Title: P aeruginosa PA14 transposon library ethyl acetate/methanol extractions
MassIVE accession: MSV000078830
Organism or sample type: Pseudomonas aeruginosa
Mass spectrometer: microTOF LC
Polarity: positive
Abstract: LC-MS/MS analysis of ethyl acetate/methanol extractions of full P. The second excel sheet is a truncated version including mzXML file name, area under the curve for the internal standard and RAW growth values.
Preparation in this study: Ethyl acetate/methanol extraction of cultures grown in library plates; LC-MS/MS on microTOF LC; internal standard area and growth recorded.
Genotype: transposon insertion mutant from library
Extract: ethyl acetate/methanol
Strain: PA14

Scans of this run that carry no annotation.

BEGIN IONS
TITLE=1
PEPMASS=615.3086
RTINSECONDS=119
247.1120 999
351.1648 213
369.1769 196
249.1066 122
181.0993 97
150.0564 88
209.0967 86
248.1154 85
370.1755 68
129.1046 62
222.1216 55
278.1464 55
466.2247 54
240.1389 52
229.1555 45
341.1793 41
358.1395 37
244.1178 35
286.1387 33
END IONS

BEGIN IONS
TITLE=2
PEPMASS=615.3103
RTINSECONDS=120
247.1120 999
369.1750 180
240.1340 174
248.1168 164
150.0592 127
351.1706 111
209.0933 98
222.1266 89
181.0995 78
129.1030 72
249.1043 65
358.1402 64
268.1377 60
101.0701 59
323.1716 58
258.1120 58
466.2321 57
286.1414 55
376.1555 47
205.0968 45
213.1128 38
352.1572 37
333.1566 35
368.1561 35
229.1541 35
370.1772 31
END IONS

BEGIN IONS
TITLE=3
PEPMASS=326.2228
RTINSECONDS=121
213.1240 999
116.0711 292
70.0685 233
214.1312 197
215.1388 172
183.1493 139
190.0319 124
185.1693 105
229.1581 88
163.0203 80
212.1313 76
177.0722 69
98.0557 67
110.0660 67
215.0695 67
167.1304 63
305.1656 63
184.1473 61
211.1484 61
243.1464 61
244.1214 61
181.1324 59
310.0508 59
120.0522 57
86.0958 55
153.0762 55
259.0932 52
265.1506 52
END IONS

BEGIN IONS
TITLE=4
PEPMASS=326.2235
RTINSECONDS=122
213.1231 999
116.0719 271
183.1506 155
86.0987 137
229.1513 137
70.0660 127
208.1032 83
214.1263 73
215.1370 59
146.0269 58
211.1415 52
87.0957 43
110.0660 40
172.0421 40
192.0848 40
159.0974 39
169.1811 36
190.1550 36
244.1614 36
114.0602 35
155.1506 35
166.0865 33
181.0554 33
185.1781 33
163.0123 31
167.0984 31
END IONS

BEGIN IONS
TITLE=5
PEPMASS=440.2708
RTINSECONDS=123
212.1048 999
196.0618 433
229.1551 368
213.0929 349
167.0827 323
184.1144 249
195.0759 233
325.1922 163
328.1749 161
183.1514 125
227.0958 114
282.1348 114
310.1361 108
230.1209 94
330.1071 94
327.1808 84
125.0660 78
197.1362 78
87.0541 76
95.0373 76
171.0683 76
168.0885 74
326.1884 72
139.0916 69
207.1205 67
268.1378 67
86.0934 63
70.0641 61
END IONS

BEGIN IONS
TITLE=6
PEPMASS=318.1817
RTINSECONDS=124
300.1727 999
227.1193 405
153.1046 290
125.0703 204
244.1653 199
120.0778 185
181.0947 165
255.1060 153
84.0792 146
130.0642 132
217.1337 117
301.1511 103
145.0474 101
148.8410 101
182.0982 101
203.1206 98
201.1196 93
105.0689 91
176.0814 89
70.0686 86
135.0863 81
97.0988 79
102.0851 79
302.1733 79
107.0512 77
123.1094 77
151.0576 77
69.0700 72
END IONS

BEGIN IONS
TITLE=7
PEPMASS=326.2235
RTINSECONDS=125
213.1252 999
116.0715 132
214.1269 120
86.0944 92
215.1422 83
190.0340 78
229.1543 73
183.1481 71
70.0668 57
146.0304 52
185.1680 47
208.1064 40
276.1713 37
216.0859 34
194.1042 32
99.0238 30
209.0883 30
END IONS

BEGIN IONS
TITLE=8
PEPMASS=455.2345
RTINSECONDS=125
215.1398 999
216.1365 171
167.0853 155
169.1346 150
245.1145 136
210.0941 134
197.0726 99
390.6630 97
155.0792 88
211.1486 88
110.0661 81
72.0789 79
148.0644 74
106.0709 72
86.0993 67
244.1316 67
342.1548 67
195.0733 65
213.0837 65
225.1264 65
314.1385 65
355.1988 65
184.0004 62
84.0419 60
237.0923 60
305.1770 60
187.1087 58
248.1917 58
END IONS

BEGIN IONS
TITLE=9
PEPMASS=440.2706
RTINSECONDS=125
212.1041 999
211.1479 558
183.1471 542
196.0630 509
327.1678 376
229.1590 367
213.0933 302
230.1134 268
310.1392 216
195.0793 179
308.1573 157
70.0702 151
234.1473 136
325.1994 126
203.0900 123
259.1550 123
314.8394 117
116.0772 114
299.1167 114
328.1686 105
395.1608 102
184.1183 99
239.1380 99
227.0959 96
326.1908 96
181.1154 89
200.1436 89
309.1494 86
END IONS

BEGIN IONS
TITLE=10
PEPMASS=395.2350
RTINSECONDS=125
266.1241 999
155.0954 716
110.0745 671
249.1001 362
334.1874 250
217.1191 212
221.1087 212
363.1768 212
181.0981 201
235.1259 190
245.1156 183
268.1066 168
168.0830 164
166.0654 160
225.1360 160
263.1205 153
252.1436 142
81.0368 138
330.6517 138
348.2144 138
108.0692 130
167.1526 130
198.0850 130
253.0959 130
300.1362 130
193.1109 123
311.1519 123
270.1561 119
END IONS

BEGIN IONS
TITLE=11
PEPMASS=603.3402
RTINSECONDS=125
244.1313 999
197.1321 171
407.1899 143
233.1308 111
169.1367 109
147.0808 101
245.1327 97
261.1252 80
360.1869 75
227.1032 72
136.0768 65
246.1355 58
231.0983 54
170.1276 49
408.1920 46
234.1355 43
342.1744 37
265.0678 36
346.1225 35
361.1909 35
226.1187 31
END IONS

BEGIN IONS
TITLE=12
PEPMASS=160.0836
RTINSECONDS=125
95.0512 999
145.0474 943
115.0563 888
118.0655 758
112.9602 666
146.0625 592
129.0563 573
77.0392 555
117.0581 518
132.0421 518
116.0497 481
130.0619 481
91.0597 388
119.0696 370
END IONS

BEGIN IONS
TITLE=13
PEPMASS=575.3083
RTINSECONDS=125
217.1322 999
428.2153 822
331.1628 572
245.1319 278
198.1185 215
226.1151 212
216.0953 192
120.0777 164
229.1655 129
429.2124 129
314.1204 119
253.0857 116
235.0846 106
230.1076 104
323.1695 104
213.1064 101
295.1285 101
332.1433 101
70.0641 99
158.0860 99
130.0865 96
113.0686 94
89.0456 91
383.3528 91
558.2869 91
343.1856 89
115.0904 86
98.0587 83
END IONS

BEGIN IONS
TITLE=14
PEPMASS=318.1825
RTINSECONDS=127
300.1723 999
227.1190 451
102.0917 302
181.0967 275
301.1719 246
120.0804 228
84.0799 221
244.1689 221
153.1004 216
255.1254 210
125.0716 196
283.1465 178
147.1138 165
217.1317 162
228.1189 110
81.0713 104
203.1203 104
184.0760 99
122.0722 88
103.0988 83
130.0793 83
86.0995 81
123.1217 81
151.0891 81
226.1608 81
254.1214 81
282.1549 81
143.0739 79
END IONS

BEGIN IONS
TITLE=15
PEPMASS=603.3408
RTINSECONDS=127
244.1299 999
197.1292 219
169.1335 103
245.1335 102
147.0773 98
360.1881 84
233.1265 74
407.1919 70
504.2434 54
136.0748 50
261.1285 36
342.1796 32
END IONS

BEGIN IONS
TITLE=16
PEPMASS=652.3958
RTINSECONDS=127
314.1719 999
217.1198 276
339.2026 212
634.3572 132
322.1771 132
315.1733 109
208.1081 105
321.1948 80
209.0989 64
211.1498 61
276.1700 55
218.1203 53
226.1221 52
436.2550 46
181.0994 41
419.2299 33
180.1138 32
198.1257 32
427.2542 32
END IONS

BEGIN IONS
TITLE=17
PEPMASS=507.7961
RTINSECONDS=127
217.1192 999
314.1705 498
346.1544 355
266.1232 352
474.2061 339
363.1752 300
237.1207 250
235.1185 141
155.0889 129
226.1249 124
199.1056 120
218.1204 101
236.1163 101
110.0723 100
342.1838 100
249.0933 91
244.1220 88
295.1649 86
180.1162 85
209.0885 83
191.0802 81
328.1673 81
300.1459 78
364.1930 78
192.0816 73
476.2457 73
225.1172 70
491.2263 70
END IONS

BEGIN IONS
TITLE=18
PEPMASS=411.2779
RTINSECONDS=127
213.1239 999
70.0670 144
171.1482 137
312.1876 90
215.1386 74
221.1090 67
101.0767 61
263.1519 61
194.0867 59
220.9953 56
211.0933 53
337.1160 53
214.1231 51
228.1686 51
165.0616 50
86.0995 48
87.0542 48
185.1351 48
229.1517 48
299.1502 48
154.0493 46
196.0630 46
174.0240 43
207.1117 43
226.0918 42
401.7008 42
262.0673 37
315.0434 37
END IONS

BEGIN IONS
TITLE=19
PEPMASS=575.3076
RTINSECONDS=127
428.2189 999
217.1313 906
331.1618 826
120.0845 563
245.1264 408
226.1217 366
429.2147 346
244.1306 315
230.1158 228
159.1137 183
198.1301 176
219.0854 162
342.1789 159
234.1136 156
471.2363 156
348.1233 149
216.1371 145
332.1652 142
126.0547 131
346.4129 128
263.1002 124
407.1871 124
170.0530 121
189.1459 121
215.0755 121
228.1301 118
231.1185 118
227.1067 111
END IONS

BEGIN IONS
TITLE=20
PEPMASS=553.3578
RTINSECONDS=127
244.1283 999
211.1472 452
212.1013 119
147.0832 109
183.1503 106
229.1590 97
245.1321 86
227.1060 73
326.2050 70
343.1906 63
213.0941 57
310.2067 50
314.1764 50
327.1750 49
181.0986 47
440.2636 46
276.1716 43
292.1979 43
293.2049 43
322.1824 43
155.0953 42
117.0683 41
243.1413 40
167.1481 39
170.1444 37
241.1534 37
230.1422 36
197.1314 35
END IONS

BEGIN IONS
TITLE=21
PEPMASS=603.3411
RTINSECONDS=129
244.1309 999
197.1297 154
169.1336 140
233.1276 78
147.0772 76
407.1922 67
245.1340 63
136.0785 60
227.1055 45
504.2448 41
360.1960 34
END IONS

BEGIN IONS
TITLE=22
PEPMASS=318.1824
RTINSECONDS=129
300.1721 999
227.1202 773
255.1167 658
301.1745 360
244.1663 346
116.0705 285
125.0716 277
102.0897 234
158.0622 216
130.0835 210
153.1046 179
70.0659 168
98.0622 168
181.0995 165
217.1304 157
120.0850 146
245.1602 141
86.0994 133
283.1468 125
282.1673 123
84.0822 120
253.1367 104
258.0790 104
209.1162 101
111.0917 99
126.0547 99
168.0640 99
246.0478 96
END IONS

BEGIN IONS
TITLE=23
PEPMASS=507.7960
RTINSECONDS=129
217.1193 999
314.1738 698
266.1265 398
363.1767 388
474.2206 289
346.1506 276
235.1147 244
191.0827 239
491.2375 235
328.1841 229
345.1712 218
110.0719 204
315.1791 167
155.0916 144
364.1859 133
218.1238 127
126.0565 124
328.6833 114
248.1095 111
84.0478 102
327.1566 99
159.0896 97
199.1092 97
167.1113 88
207.1155 85
195.1092 83
227.1011 83
249.1046 83
END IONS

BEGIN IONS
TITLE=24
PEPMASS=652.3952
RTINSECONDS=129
314.1731 999
217.1197 313
339.2025 199
315.1750 177
322.1774 141
634.3563 117
181.0975 91
208.1084 86
321.1979 84
226.1205 82
209.0939 79
211.1467 78
419.2249 75
436.2497 74
276.1701 62
294.1732 62
180.1161 50
427.2601 47
296.1636 40
635.3554 37
340.2122 34
198.1264 33
86.0950 30
END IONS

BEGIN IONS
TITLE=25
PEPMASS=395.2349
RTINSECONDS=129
266.1278 999
249.0992 611
155.0932 602
110.0714 547
217.1197 473
267.1336 230
235.1172 209
363.1945 209
339.1980 188
211.1396 185
221.1089 182
123.0600 153
70.0665 143
345.1657 130
334.1776 124
321.1917 122
328.1490 116
314.1649 114
72.0844 100
225.1458 100
99.0873 95
272.1612 95
165.0861 90
361.1946 90
238.1206 87
261.1317 85
180.1186 82
213.1170 79
END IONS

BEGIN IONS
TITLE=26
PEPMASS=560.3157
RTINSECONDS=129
217.1197 999
231.0993 429
203.1030 296
218.1228 108
245.1129 51
232.0998 43
185.0930 42
330.2029 42
199.1096 36
140.0692 36
70.0663 35
168.0651 35
END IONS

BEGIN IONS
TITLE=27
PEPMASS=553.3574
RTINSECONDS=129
244.1303 999
212.1031 158
211.1427 111
227.1017 90
230.1142 76
201.1189 64
327.1631 64
183.1463 53
147.0777 53
229.1513 45
245.1322 45
310.2110 43
184.1104 40
326.1774 38
325.1851 33
169.1286 30
END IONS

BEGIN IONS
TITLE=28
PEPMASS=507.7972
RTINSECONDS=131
217.1194 999
314.1719 735
474.2104 425
363.1817 366
191.0791 276
266.1263 256
346.1549 250
246.1242 233
345.1656 188
327.1541 176
110.0728 169
237.1153 168
476.2600 152
208.1078 150
155.0929 141
195.1175 141
286.1424 139
328.6805 118
296.1587 114
446.2201 114
473.2150 114
249.0993 107
328.1806 107
207.1026 106
218.1196 102
342.1805 97
70.0687 93
181.0992 91
END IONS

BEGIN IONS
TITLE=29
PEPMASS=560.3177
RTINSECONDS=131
217.1192 999
231.0997 350
203.1023 321
245.1135 102
218.1260 60
169.1005 52
330.2058 43
185.0928 37
168.0597 34
232.1023 31
140.0732 30
END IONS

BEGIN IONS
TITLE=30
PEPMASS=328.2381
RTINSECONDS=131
229.1556 999
70.0679 415
183.1526 375
215.1399 221
230.1619 183
86.0960 174
72.0790 149
144.0818 118
208.1126 107
116.0703 105
210.0724 98
138.1012 96
213.1237 96
322.1689 91
180.0962 89
125.1046 85
323.1840 85
146.0240 82
120.0467 80
126.0333 80
173.1085 76
136.0788 74
181.1241 74
217.1181 74
167.1479 71
71.0599 67
251.0416 67
119.0488 65
END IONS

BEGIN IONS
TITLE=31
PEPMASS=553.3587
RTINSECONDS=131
244.1295 999
211.1447 189
147.0757 138
183.1507 110
245.1338 73
212.1069 60
229.1559 57
197.1285 51
310.2094 45
227.1029 44
440.2462 38
343.2008 38
END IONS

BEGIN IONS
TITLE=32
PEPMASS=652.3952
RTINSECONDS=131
314.1724 999
315.1751 342
217.1228 258
322.1771 227
339.2055 181
321.1924 136
634.3560 132
208.1073 112
183.1443 85
198.1209 76
340.2095 73
635.3500 71
195.1090 67
86.0934 64
276.1749 64
226.1222 59
296.1548 58
339.0963 48
391.2370 48
87.1017 46
492.2330 46
225.1264 45
255.1687 43
268.1730 43
341.2006 43
181.0983 42
219.1229 42
155.0951 40
END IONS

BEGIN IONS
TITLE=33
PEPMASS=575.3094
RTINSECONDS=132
428.2133 999
217.1323 461
331.1616 325
429.2156 227
234.1062 221
245.1328 197
226.1237 179
575.3148 154
246.1342 152
198.1280 136
120.0872 116
126.0546 116
215.1362 108
216.1014 104
332.1798 102
323.1649 97
181.0640 87
211.1394 87
286.1748 83
356.2327 83
470.2327 83
528.1772 75
447.2521 73
244.1286 71
218.1317 69
233.1244 69
266.1445 69
458.2101 69
END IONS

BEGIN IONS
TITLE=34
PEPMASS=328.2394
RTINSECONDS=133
215.1401 999
229.1553 612
70.0655 394
216.1445 229
86.0993 190
208.1031 117
180.1046 110
183.1535 101
169.1291 90
322.1761 89
217.1552 76
98.0764 75
197.1261 75
321.1976 75
72.0789 69
110.0727 69
73.0889 64
230.1577 64
87.1016 60
118.0909 59
226.1405 57
323.1837 57
198.0669 55
234.0887 55
160.0715 53
164.1290 53
188.0688 53
190.0319 53
END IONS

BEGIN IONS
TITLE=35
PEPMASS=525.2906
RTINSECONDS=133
244.1313 999
147.0787 190
227.1006 120
215.1311 105
218.1143 95
130.0501 92
181.0896 87
174.1245 85
149.0820 82
211.1458 82
314.1758 82
354.2261 82
129.1038 77
186.1594 77
297.1794 77
271.2046 74
212.0942 72
243.0545 72
364.1678 72
212.1592 69
228.1151 67
315.1746 67
139.0915 64
157.0538 64
167.0818 64
226.1124 64
365.6533 64
334.0911 61
END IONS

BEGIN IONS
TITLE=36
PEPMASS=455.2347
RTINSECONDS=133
181.0970 999
209.0954 589
183.1112 525
229.1184 407
84.0443 256
210.0939 225
118.0891 187
70.0640 180
201.1195 137
338.1284 134
227.1055 122
182.1117 96
310.1460 91
192.0847 89
172.1035 84
153.1011 81
180.0703 81
141.0983 79
148.1186 79
157.0618 79
311.1630 79
226.1283 77
326.1698 77
386.1406 77
207.1021 72
190.1022 67
265.1195 67
191.0789 65
END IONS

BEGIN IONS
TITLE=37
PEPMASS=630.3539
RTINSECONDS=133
244.1300 999
245.1320 126
227.1014 110
147.0791 106
391.2001 104
369.1906 82
359.2077 71
222.1204 54
240.1410 52
120.0801 49
387.2043 40
217.1388 39
309.1953 37
130.1074 33
241.1296 33
END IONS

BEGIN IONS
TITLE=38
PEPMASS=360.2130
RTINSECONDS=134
229.1520 999
247.1109 158
230.1654 144
166.0864 96
215.0750 83
152.0697 80
104.0521 77
120.0592 77
170.1358 77
174.0909 77
270.1035 77
315.1446 77
138.1085 75
173.0664 75
116.0702 72
242.1536 72
341.1531 72
70.0694 69
180.1131 69
129.0779 64
181.0896 64
194.0863 64
217.1364 64
271.0471 64
192.0758 61
214.1133 59
211.1484 56
201.1014 53
END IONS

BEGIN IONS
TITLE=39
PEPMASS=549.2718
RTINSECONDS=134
244.1290 999
211.1405 361
183.1483 249
229.1553 134
440.2451 129
227.1034 128
310.2098 118
86.0983 107
233.1263 90
258.1092 77
147.0780 74
226.0788 73
241.0858 72
143.1146 61
130.0501 60
197.1299 60
546.2885 54
317.1278 51
547.2572 51
181.0982 50
203.1060 50
70.0640 46
234.0789 44
325.1231 44
419.1964 44
467.1713 44
257.0862 43
293.1388 43
END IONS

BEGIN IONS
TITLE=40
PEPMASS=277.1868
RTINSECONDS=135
211.1454 999
183.1495 908
70.0659 673
227.1045 519
169.1345 463
130.0505 454
86.0967 335
147.0753 320
244.1280 285
197.1277 221
184.1560 186
84.0432 184
137.0725 143
151.1210 134
264.2135 134
212.1571 117
236.2096 117
142.1131 102
98.0590 95
165.1431 93
99.0618 89
209.1520 84
265.2085 82
127.0942 80
265.2960 80
155.1505 78
72.0789 76
71.0643 71
END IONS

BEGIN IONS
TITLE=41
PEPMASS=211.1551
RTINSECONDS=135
154.0732 999
183.1487 438
155.0784 165
137.0768 157
138.1235 154
194.1136 120
155.1540 109
114.0892 96
110.0593 93
139.1327 93
169.1220 90
86.0974 88
103.0533 88
168.0637 80
127.0871 77
182.0859 72
184.1560 69
126.0719 66
156.1366 66
70.0694 64
153.0652 64
97.0799 58
166.1110 58
197.0635 50
END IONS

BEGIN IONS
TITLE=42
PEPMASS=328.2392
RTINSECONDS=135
215.1396 999
229.1499 205
70.0668 104
216.1452 72
208.1031 46
116.0702 43
197.1559 32
211.1441 32
262.0977 31
END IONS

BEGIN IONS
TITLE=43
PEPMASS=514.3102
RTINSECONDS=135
284.1250 999
415.2196 874
155.0807 511
243.1357 386
197.1250 302
169.1307 287
318.1706 254
416.2213 245
187.0704 149
256.1308 144
397.2108 133
261.1444 132
127.0875 113
244.1378 98
229.1512 95
355.1930 94
302.1327 93
159.0840 84
285.1313 76
383.2062 72
141.0685 68
156.0888 60
132.1032 57
369.2073 57
384.1955 56
109.0786 50
254.1506 50
193.7934 49
END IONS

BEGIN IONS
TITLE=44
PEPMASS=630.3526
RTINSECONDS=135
244.1296 999
391.1949 143
147.0756 134
245.1316 121
240.1334 118
387.2017 118
369.2023 81
359.2058 68
227.1044 67
129.1014 66
484.2516 61
337.1855 47
259.1445 45
377.1133 45
485.2715 45
86.0934 44
419.1813 44
392.1950 42
388.1922 37
389.1962 37
515.8133 37
172.1118 36
323.1722 36
247.1784 35
360.2013 35
404.1437 35
203.8040 32
213.0886 32
END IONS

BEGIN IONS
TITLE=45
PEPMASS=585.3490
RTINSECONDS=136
226.1196 999
472.2347 808
355.1604 412
211.1466 334
183.1474 266
212.1391 237
455.2051 227
339.2058 188
375.1901 185
258.1092 178
198.1263 172
195.0732 162
344.1813 162
358.1721 162
468.2331 156
454.2343 149
209.0881 133
357.1682 133
187.0998 126
241.0836 126
102.0593 123
184.1560 114
341.2120 114
473.2223 114
328.6725 107
340.2002 107
389.2153 107
553.3277 107
END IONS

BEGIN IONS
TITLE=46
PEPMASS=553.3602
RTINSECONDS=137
244.1297 999
211.1456 206
147.0754 160
183.1490 107
245.1306 99
197.1293 45
310.2152 45
227.1017 39
212.1468 37
END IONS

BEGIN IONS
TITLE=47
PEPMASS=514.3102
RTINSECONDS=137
415.2204 999
284.1233 810
169.1343 383
243.1334 361
155.0825 354
416.2190 236
197.1309 213
302.1337 208
383.1944 164
256.1310 160
397.2143 139
318.1638 116
261.1349 115
355.1995 111
369.2165 106
244.1351 105
285.1288 101
300.1636 94
230.1506 86
229.1540 85
254.1510 84
187.0722 77
70.0686 76
401.2118 76
159.0769 63
384.1917 61
168.0673 60
127.0871 59
END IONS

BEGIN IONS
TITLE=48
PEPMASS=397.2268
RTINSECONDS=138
229.1552 999
211.1392 161
70.0684 133
169.0567 83
110.0727 76
266.1219 71
300.1426 70
269.1302 65
139.0915 63
213.1114 63
328.1297 61
143.1138 60
155.0935 58
167.0851 58
182.0980 56
218.7738 56
226.1220 56
281.1613 55
286.1853 55
341.0943 55
98.0620 53
363.1674 53
252.1738 51
150.1111 50
217.1286 48
176.0691 45
238.1094 45
151.0732 43
END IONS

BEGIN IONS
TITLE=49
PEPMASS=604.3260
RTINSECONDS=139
326.1723 999
261.1258 813
169.1345 686
227.1050 622
233.1300 576
197.1305 559
136.0766 545
489.2344 465
360.1941 293
116.0707 209
441.2339 197
461.2404 140
245.1154 139
342.1794 130
229.1172 119
201.1237 108
490.2395 108
234.1315 102
70.0656 99
217.1358 84
228.1024 83
327.1746 82
361.1961 79
314.1843 76
170.1330 64
293.1162 58
462.2400 58
262.1222 56
END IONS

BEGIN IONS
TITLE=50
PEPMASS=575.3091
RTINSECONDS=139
428.2157 999
331.1640 802
217.1325 795
245.1271 637
120.0831 275
226.1195 262
429.2175 252
314.1338 208
323.1671 202
218.1373 153
430.2250 140
216.1001 125
332.1620 122
342.1844 107
470.2468 107
227.1235 105
246.1287 99
411.1741 98
558.2645 91
234.1177 87
121.0811 77
215.1337 66
253.1263 66
231.1143 63
244.1295 63
324.1754 63
410.1920 63
183.1394 61
END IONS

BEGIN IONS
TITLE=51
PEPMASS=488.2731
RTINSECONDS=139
244.1288 999
341.1827 763
217.1310 570
147.0762 365
245.1233 327
342.1873 308
120.0826 217
70.0676 112
195.1079 107
227.0930 107
215.1407 93
218.1414 88
279.1265 88
446.0128 81
211.1454 74
233.1267 74
367.6919 71
361.0852 67
121.0811 65
183.1501 62
86.0639 60
361.1821 59
226.1222 57
315.3033 57
68.0463 55
126.0474 55
181.0983 53
94.9565 52
END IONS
